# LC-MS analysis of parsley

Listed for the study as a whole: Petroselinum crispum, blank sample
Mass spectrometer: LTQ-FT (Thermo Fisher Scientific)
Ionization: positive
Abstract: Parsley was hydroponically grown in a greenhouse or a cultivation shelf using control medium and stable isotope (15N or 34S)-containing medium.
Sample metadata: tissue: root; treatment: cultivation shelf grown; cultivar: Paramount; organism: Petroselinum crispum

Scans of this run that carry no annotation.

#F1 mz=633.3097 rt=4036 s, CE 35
mz,intensity
204.0474,10
218.1647,5
222.0278,6
232.0453,10
276.2907,5
295.2459,85
296.1469,18
299.2784,8
306.8074,16
321.0128,6
324.1769,8
327.3503,10
349.2695,8
353.2686,10
356.2480,12
357.3147,37
361.1044,6
382.4573,50
383.4070,78
384.4555,10
385.1615,9
400.2628,20
401.4058,13
485.3237,62
486.3064,100
487.2474,9
503.3717,34
504.3873,17

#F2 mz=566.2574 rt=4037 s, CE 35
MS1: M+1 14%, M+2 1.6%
mz,intensity
177.0056,11
178.9922,9
271.1382,24
272.1483,19
274.1774,6
275.2339,9
288.1917,6
306.1335,30
316.2702,8
324.1517,28
388.4095,18
401.1364,16
404.1276,17
418.0590,6
419.2211,30
433.1955,5
434.1831,19
437.2393,12
473.3684,12
491.3209,13
500.8771,4
501.9132,7
504.0626,5
521.4549,4
522.2281,6
527.6119,7
548.2368,100
556.9147,4

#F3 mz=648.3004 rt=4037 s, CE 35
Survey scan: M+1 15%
mz,intensity
194.0559,4
268.9980,6
274.0480,3
297.1816,21
299.0143,4
309.2189,12
311.1837,4
314.7705,7
323.1823,7
336.9982,5
380.3587,8
398.4418,7
419.3144,9
426.4957,5
455.1529,6
459.4172,6
466.0599,3
473.2837,24
482.7899,4
483.4184,35
501.3796,100
519.3093,44
555.4813,4
563.6421,4
573.1884,20
630.6003,11
631.6475,7

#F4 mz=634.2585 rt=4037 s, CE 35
mz,intensity
209.1174,11
274.1495,5
313.2050,5
359.2399,75
385.2786,9
402.2286,19
413.3478,4
488.4053,11
505.1800,100
559.2637,11
616.3098,3

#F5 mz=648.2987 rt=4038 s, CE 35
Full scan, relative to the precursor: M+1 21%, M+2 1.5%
mz,intensity
224.0625,3
281.1282,6
295.1828,3
297.1678,17
309.1789,10
311.0272,3
323.2543,6
327.2938,6
373.2690,9
432.6954,4
444.2396,8
473.4736,20
483.3077,20
501.3047,100
519.2365,28
573.3768,17
588.4160,4
630.4794,12

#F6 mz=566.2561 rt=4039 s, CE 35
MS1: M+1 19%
mz,intensity
161.9582,9
177.0044,12
179.0151,11
271.1667,39
272.1928,39
273.1707,10
274.0451,8
275.2662,12
306.1316,47
316.3035,15
324.1888,45
388.2615,18
401.2690,21
404.3137,17
419.3600,27
433.1025,23
434.1081,30
437.3604,18
473.4716,15
490.3741,15
491.4416,18
500.9991,8
501.7873,7
522.3565,10
528.2546,10
547.7762,45
548.4485,100
557.1326,9

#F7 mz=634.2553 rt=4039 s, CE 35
mz,intensity
209.1563,11
274.1119,5
313.2177,4
359.2230,73
385.2252,10
402.1984,21
413.3212,3
488.3729,10
505.2611,100
559.3971,10
616.3500,3

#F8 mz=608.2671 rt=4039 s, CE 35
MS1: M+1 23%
mz,intensity
271.0842,6
272.1386,5
461.2963,17
476.2446,7
564.5402,4
590.2814,100

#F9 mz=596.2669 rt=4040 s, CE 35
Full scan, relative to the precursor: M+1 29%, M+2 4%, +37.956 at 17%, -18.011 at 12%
mz,intensity
298.2651,3
341.2388,6
435.3110,8
449.2094,7
489.2617,5
521.3707,6
563.5028,100
564.3124,81
578.4089,32
579.8615,5
586.8061,4

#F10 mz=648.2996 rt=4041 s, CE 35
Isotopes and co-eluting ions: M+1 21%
mz,intensity
191.1971,4
234.1947,4
280.9295,4
295.2572,6
297.1027,24
309.1654,8
311.1385,4
313.3406,4
315.0989,12
323.1932,4
373.2734,11
380.2201,8
398.4041,9
416.3097,5
441.3707,3
444.1779,14
445.2078,4
459.2934,6
473.3849,21
482.8754,4
483.5009,14
501.3000,100
519.3022,36
555.1273,3
573.3083,18
580.2531,4
629.4174,4
630.4128,7

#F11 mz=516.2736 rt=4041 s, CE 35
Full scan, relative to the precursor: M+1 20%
mz,intensity
302.2182,6
307.1762,7
319.1914,6
324.2863,19
336.1292,100
369.3274,5
370.2598,5
387.3223,20
452.4359,3
470.4717,3
498.2922,30
499.3825,21

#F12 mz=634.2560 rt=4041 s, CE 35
mz,intensity
209.0437,11
274.1876,5
313.1898,4
327.3690,3
359.2335,77
385.3719,9
402.2443,20
413.3282,4
488.3936,11
505.2093,100
559.3560,11
616.3549,3

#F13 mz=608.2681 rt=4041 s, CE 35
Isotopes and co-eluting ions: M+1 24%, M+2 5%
mz,intensity
271.1058,7
272.0771,9
461.2925,17
475.1967,3
476.1992,10
590.2657,100

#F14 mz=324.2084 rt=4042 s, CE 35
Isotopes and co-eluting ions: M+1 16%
mz,intensity
212.0682,3
268.1202,100

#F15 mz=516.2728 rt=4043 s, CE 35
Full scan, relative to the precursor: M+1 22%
mz,intensity
302.2032,4
307.2662,9
319.1561,8
320.3178,3
324.2263,19
336.1813,100
352.3292,3
364.0249,3
369.2697,7
370.2908,5
387.3000,24
452.2360,5
453.3510,4
454.3673,4
498.2565,38
499.4240,26

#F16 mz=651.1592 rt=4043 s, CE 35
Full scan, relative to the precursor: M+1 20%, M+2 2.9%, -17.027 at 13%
mz,intensity
271.0743,100
503.4843,6
519.2409,65
521.3318,6
565.2635,5
632.4536,7

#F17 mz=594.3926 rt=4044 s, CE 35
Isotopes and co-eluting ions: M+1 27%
mz,intensity
177.0215,3
386.4146,4
562.4600,100

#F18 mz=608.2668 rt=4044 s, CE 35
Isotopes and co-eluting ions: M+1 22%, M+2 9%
mz,intensity
271.0851,8
272.1436,8
461.3769,14
476.2552,10
590.2783,100

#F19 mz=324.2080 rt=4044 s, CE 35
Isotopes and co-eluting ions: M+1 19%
mz,intensity
268.1674,100

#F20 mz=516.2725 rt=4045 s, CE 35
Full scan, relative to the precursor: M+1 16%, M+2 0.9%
mz,intensity
307.2227,10
319.1692,9
324.2709,18
336.1375,100
352.3793,3
369.2670,8
370.2942,6
387.3104,19
454.4511,4
470.3391,4
498.3058,32
499.2866,18

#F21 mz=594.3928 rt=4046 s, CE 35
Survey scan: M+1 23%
mz,intensity
562.4648,100

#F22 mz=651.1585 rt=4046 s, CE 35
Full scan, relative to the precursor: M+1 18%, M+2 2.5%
mz,intensity
271.0813,100
433.1512,5
475.2267,4
503.3434,4
519.2028,71
521.2897,4
565.2011,4
632.4765,5

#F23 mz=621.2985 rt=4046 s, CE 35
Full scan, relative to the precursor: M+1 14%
mz,intensity
474.3277,100
475.3052,12
603.3708,3

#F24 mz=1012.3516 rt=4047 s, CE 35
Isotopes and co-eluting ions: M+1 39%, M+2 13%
mz,intensity
532.2565,4
538.2151,5
566.2379,9
607.3304,10
641.2150,8
736.3510,6
770.3026,6
796.4506,8
808.3207,31
865.3690,19
883.2970,100
937.2551,25
994.3926,13

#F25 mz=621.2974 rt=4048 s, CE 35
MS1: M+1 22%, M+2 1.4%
mz,intensity
474.3137,100
475.3063,12

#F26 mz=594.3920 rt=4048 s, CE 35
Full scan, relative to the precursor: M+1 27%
mz,intensity
562.4658,100

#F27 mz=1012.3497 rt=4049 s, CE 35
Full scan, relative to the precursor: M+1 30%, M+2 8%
mz,intensity
538.2245,4
566.2421,12
607.3010,10
641.2992,8
667.3964,3
718.3226,4
736.2761,6
770.3646,7
796.4111,6
808.2683,33
865.3793,15
883.3871,100
919.3796,4
937.3383,24
994.3281,11

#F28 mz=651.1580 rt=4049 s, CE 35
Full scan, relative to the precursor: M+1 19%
mz,intensity
271.0415,100
433.1924,5
519.1832,68
521.2117,3
564.9488,5
633.2425,3

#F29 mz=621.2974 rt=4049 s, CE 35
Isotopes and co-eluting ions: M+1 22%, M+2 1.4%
mz,intensity
474.3402,100
475.3403,82
476.3068,8
492.2213,3
604.3864,3

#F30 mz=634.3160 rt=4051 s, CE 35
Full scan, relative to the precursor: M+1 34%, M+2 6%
mz,intensity
209.0340,11
274.2534,5
313.1970,4
359.2561,72
385.2876,9
402.1789,20
413.3228,4
488.3577,12
505.2471,100
559.4248,10

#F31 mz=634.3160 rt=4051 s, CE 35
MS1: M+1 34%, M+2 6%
mz,intensity
209.1130,8
274.0960,4
313.1832,3
359.2148,58
360.2325,10
385.3484,6
402.2136,17
403.2775,3
488.2505,8
505.2357,100
506.2878,21
559.3822,8

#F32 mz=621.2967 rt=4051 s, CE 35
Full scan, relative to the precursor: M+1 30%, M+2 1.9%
mz,intensity
474.3218,100
475.2860,11

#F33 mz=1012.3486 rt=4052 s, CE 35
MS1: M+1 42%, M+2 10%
mz,intensity
532.3036,5
538.3071,3
566.2125,10
607.3367,10
641.2794,8
695.3568,3
736.2419,9
770.2416,5
796.4268,4
808.2480,31
865.4065,19
883.3029,100
919.3375,3
937.3601,25
994.3479,12

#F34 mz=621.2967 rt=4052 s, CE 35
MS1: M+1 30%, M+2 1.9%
mz,intensity
474.3420,100
475.3202,63
476.3645,6
492.1417,4

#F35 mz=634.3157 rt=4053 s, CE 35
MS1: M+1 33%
mz,intensity
209.1188,10
274.0434,4
313.2145,4
359.2057,72
385.2612,8
402.3823,16
413.2958,4
488.3490,12
505.2471,100
559.3900,10
616.4163,3

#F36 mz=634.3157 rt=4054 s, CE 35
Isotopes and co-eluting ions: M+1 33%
mz,intensity
209.1296,8
274.0794,3
313.1525,3
359.2081,55
360.3068,17
385.2748,6
402.2293,17
403.2449,6
488.2919,9
489.2994,4
505.2374,100
506.2687,33
559.3137,8

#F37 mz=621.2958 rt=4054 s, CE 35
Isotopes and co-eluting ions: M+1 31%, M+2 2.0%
mz,intensity
474.3326,100
475.3157,79
476.2825,9
492.1392,3

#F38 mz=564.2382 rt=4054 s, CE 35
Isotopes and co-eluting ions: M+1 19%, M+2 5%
mz,intensity
445.3560,7
489.2969,6
502.3799,4
520.4057,100
546.3870,7

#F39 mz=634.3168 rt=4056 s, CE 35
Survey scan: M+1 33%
mz,intensity
209.1162,12
274.1963,5
295.1815,3
313.2111,3
359.2811,75
383.2317,3
385.3392,8
402.2560,18
413.3934,4
488.3824,10
505.2330,100
559.4179,9
616.5024,6

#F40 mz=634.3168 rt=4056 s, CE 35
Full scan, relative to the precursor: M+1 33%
mz,intensity
209.0674,16
274.1038,6
303.1872,3
313.2034,4
359.2115,73
360.2965,45
385.3729,8
386.3463,7
402.2001,19
403.2740,13
413.2945,3
488.3480,9
489.3297,7
505.2676,100
506.2949,68
559.4086,4
560.4315,5
617.1445,10

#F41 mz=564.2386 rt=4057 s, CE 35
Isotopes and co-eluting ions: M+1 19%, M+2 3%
mz,intensity
445.3890,6
489.1331,5
502.3032,5
520.3865,100
546.4194,5

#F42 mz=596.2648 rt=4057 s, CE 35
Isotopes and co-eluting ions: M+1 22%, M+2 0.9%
mz,intensity
417.2579,43
418.3801,4
435.3748,9
443.3223,4
449.3431,89
467.3087,16
489.2470,11
503.3872,4
521.3840,50
528.3240,3
546.3184,100
562.8333,4
563.6436,46
564.3520,57
578.2691,94

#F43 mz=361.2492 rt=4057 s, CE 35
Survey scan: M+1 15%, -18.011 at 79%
mz,intensity
147.0916,5
147.9904,13
160.0538,10
161.1612,15
162.0145,64
172.1572,8
186.1473,6
188.2353,10
189.0247,31
190.1042,5
193.1120,9
200.1173,11
201.1809,7
205.1131,28
206.0719,58
207.1146,89
214.1531,6
219.1758,10
233.1725,6
242.1759,6
256.2742,6
260.3249,7
272.2502,11
284.2337,100
298.2618,13
308.3586,12
326.3597,77
343.2649,87

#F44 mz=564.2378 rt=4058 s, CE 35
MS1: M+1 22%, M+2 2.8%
mz,intensity
445.2463,8
489.2049,5
502.4075,5
520.3268,100
546.2842,5

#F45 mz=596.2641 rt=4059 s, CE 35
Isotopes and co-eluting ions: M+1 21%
mz,intensity
417.3010,48
435.2646,9
449.3060,89
467.3422,16
489.3189,10
503.3161,7
521.3474,50
528.4694,3
546.3843,100
563.6254,30
564.3307,54
577.6271,9
578.3889,73

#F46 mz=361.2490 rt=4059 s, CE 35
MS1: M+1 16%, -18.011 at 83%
mz,intensity
147.0347,7
148.1018,15
160.0550,10
162.1258,70
172.1083,7
176.0431,6
187.9998,8
189.0703,37
190.1440,6
193.1413,10
200.1571,10
201.1943,5
205.0739,31
206.0420,63
207.0815,98
219.1613,7
233.1072,8
242.1438,6
260.2133,8
272.3350,10
280.2509,6
284.1769,100
298.2773,16
302.3270,6
308.2928,14
316.3044,7
326.2913,82
343.3361,78

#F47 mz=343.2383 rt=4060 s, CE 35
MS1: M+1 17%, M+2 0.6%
mz,intensity
185.9834,4
193.0710,20
205.0510,100
219.1794,12
231.1339,5
233.1391,69
243.1088,4
245.1300,11
247.2166,10
259.1960,6
261.1127,6
272.2902,5
273.2398,9
275.1937,5
284.1997,38
287.3149,3
301.3267,9
325.2938,70
326.2877,48

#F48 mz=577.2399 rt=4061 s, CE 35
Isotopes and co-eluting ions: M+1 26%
mz,intensity
363.2911,3
401.3146,6
402.3637,6
403.3908,4
412.3221,9
429.2225,5
430.2770,20
441.3024,4
448.2997,26
478.2883,3
495.3368,5
496.3653,13
498.3173,4
506.3522,3
513.2641,7
514.3619,17
523.3499,7
524.3539,13
531.3707,13
541.3244,27
542.2849,35
549.4178,4
558.5703,11
559.3577,100
560.3392,25

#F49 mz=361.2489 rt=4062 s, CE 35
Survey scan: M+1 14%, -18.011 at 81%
mz,intensity
147.0196,7
147.9682,17
160.0795,10
161.0170,15
162.0155,74
172.1233,10
186.1126,9
188.0606,9
189.0704,36
190.0989,6
193.1336,10
200.0896,9
205.1166,31
206.0477,63
207.1391,95
214.1765,6
219.1418,7
228.1472,7
230.1884,7
242.2436,6
260.2916,6
272.2849,10
284.2146,100
298.2622,17
308.3622,16
325.3742,16
326.2538,89
343.2425,87

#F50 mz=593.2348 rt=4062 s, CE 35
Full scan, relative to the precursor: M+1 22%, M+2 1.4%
mz,intensity
312.3120,3
313.3533,3
345.3264,3
423.2762,3
429.2676,4
446.2645,4
447.2072,8
448.3220,5
466.3345,8
482.3560,9
530.3154,6
540.3372,3
542.5566,5
547.2886,4
557.2714,5
558.3412,5
560.4837,100
561.4521,39
565.4438,6
575.2029,37
576.3613,6

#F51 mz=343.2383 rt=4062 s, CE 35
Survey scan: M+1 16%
mz,intensity
186.0740,3
193.1622,21
205.0369,100
219.1599,13
231.1987,5
233.1096,73
243.2250,4
245.2331,14
247.1440,10
259.1255,5
261.1949,6
272.2651,4
273.2157,8
275.2896,4
284.2128,46
287.2018,3
298.3362,3
301.1953,8
325.3213,76
326.2167,53
